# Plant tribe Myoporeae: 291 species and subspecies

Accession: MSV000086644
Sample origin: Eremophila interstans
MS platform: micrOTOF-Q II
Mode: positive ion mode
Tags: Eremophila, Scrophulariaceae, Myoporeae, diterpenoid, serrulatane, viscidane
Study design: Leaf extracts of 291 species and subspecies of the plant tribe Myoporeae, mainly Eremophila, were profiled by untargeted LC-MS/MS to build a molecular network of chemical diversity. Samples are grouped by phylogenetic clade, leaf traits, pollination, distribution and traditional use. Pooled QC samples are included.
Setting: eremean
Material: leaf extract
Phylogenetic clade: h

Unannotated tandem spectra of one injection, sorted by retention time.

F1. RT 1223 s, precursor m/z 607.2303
Mass;Relative
547.2273;999
548.2851;547
508.8122;515

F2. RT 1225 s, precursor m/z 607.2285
Mass;Relative
547.2395;999
548.2381;649
511.7846;508
339.2056;458

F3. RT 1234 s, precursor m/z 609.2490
Mass;Relative
591.2647;999
591.3317;581
592.2523;576
607.2438;392
461.2045;351
559.2384;285

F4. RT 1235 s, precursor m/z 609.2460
Mass;Relative
591.2616;999
592.2529;418
591.3762;301
161.1407;254
522.3334;207
521.2690;199
550.2535;199

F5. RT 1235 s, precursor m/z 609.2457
Mass;Relative
591.2535;999
592.2636;267
559.2318;173
531.2493;145
593.2737;130
607.2542;111
564.8748;103
577.2548;101
131.0408;95
515.2436;93
563.3910;93

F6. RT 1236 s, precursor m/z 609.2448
Mass;Relative
591.2621;999
592.2631;353
531.2346;134
593.2514;122
559.2284;111
532.2341;104
515.2304;75
607.2570;68
486.2534;67
601.1805;66
549.2680;61
588.9938;60
560.2389;52
577.2144;51

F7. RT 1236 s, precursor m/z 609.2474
Mass;Relative
591.2615;999
592.2614;543
559.2295;149
531.2418;113
560.2384;72
593.2977;70
532.2496;59
550.2697;58
577.2592;54
549.2393;52

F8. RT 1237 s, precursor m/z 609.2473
Mass;Relative
591.2573;999
592.2593;369
531.2487;137
593.2635;99
559.2283;87
560.2433;64
532.2383;43
591.4556;43

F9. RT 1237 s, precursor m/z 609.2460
Mass;Relative
591.2571;999
592.2657;359
531.2254;142
559.2235;124
593.2618;67

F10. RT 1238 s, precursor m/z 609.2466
Mass;Relative
591.2557;999
592.2606;374
531.2501;125
559.2358;95
532.2465;55

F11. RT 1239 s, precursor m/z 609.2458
Mass;Relative
591.2570;999
592.2592;316
531.2386;125
559.2325;89
593.2648;67
532.2353;48

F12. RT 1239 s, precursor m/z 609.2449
Mass;Relative
591.2601;999
592.2598;345
559.2374;127
531.2422;106
593.2686;76

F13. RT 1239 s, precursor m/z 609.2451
Mass;Relative
591.2601;999
592.2653;417
531.2405;108
559.2352;97
532.2474;65
593.2592;65
550.2512;52

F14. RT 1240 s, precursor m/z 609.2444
Mass;Relative
591.2585;999
592.2592;389
531.2371;136
559.2364;66

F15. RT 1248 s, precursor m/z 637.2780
Mass;Relative
581.2383;999
582.2432;291
525.1903;87
165.0744;75
583.2331;50

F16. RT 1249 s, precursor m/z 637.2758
Mass;Relative
581.2380;999
582.2393;272
393.0900;76
525.1876;64
583.2795;54
582.4237;48
300.1415;47
514.8902;46
123.0941;44

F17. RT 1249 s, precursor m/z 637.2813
Mass;Relative
581.2391;999
582.2535;425
393.0880;149
525.1838;90
337.0236;59
583.3068;59
147.1225;58
449.1669;56

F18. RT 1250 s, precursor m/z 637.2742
Mass;Relative
581.2394;999
582.2418;556
525.2064;142
526.1738;95
582.3953;75
440.2777;72
575.3350;72
197.1227;70
616.1282;70
393.0661;69

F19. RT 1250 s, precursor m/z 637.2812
Mass;Relative
581.2348;999
581.3160;370
582.2418;370
393.1200;111
525.1790;95
525.2407;84
393.0788;71
399.2222;66
267.1536;51

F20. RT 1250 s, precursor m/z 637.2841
Mass;Relative
581.2469;999
582.2375;222
582.3184;193
525.1823;94
581.4369;87
393.0795;72
583.2454;66
526.1708;58

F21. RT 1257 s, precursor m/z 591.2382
Mass;Relative
211.1747;999
411.1645;932
125.0960;816

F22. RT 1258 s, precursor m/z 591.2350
Mass;Relative
589.2515;999

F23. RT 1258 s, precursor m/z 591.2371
Mass;Relative
589.2582;999

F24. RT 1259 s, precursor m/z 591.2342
Mass;Relative
589.2594;999
538.4024;794
257.1632;628

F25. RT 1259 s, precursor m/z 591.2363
Mass;Relative
589.2542;999
532.2443;918
531.2083;838

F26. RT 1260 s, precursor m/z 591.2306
Mass;Relative
589.2288;999
515.2458;729
536.8283;520
575.5082;520

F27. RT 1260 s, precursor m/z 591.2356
Mass;Relative
313.2777;999

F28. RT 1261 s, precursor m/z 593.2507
Mass;Relative
591.2579;999
533.2691;81
132.0900;65

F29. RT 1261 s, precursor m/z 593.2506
Mass;Relative
591.2596;999
591.3718;210
533.2703;126
504.8743;78
564.2801;72
275.7910;62
553.3844;53

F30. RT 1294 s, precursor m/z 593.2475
Mass;Relative
591.3232;999
533.2469;980
567.2878;925
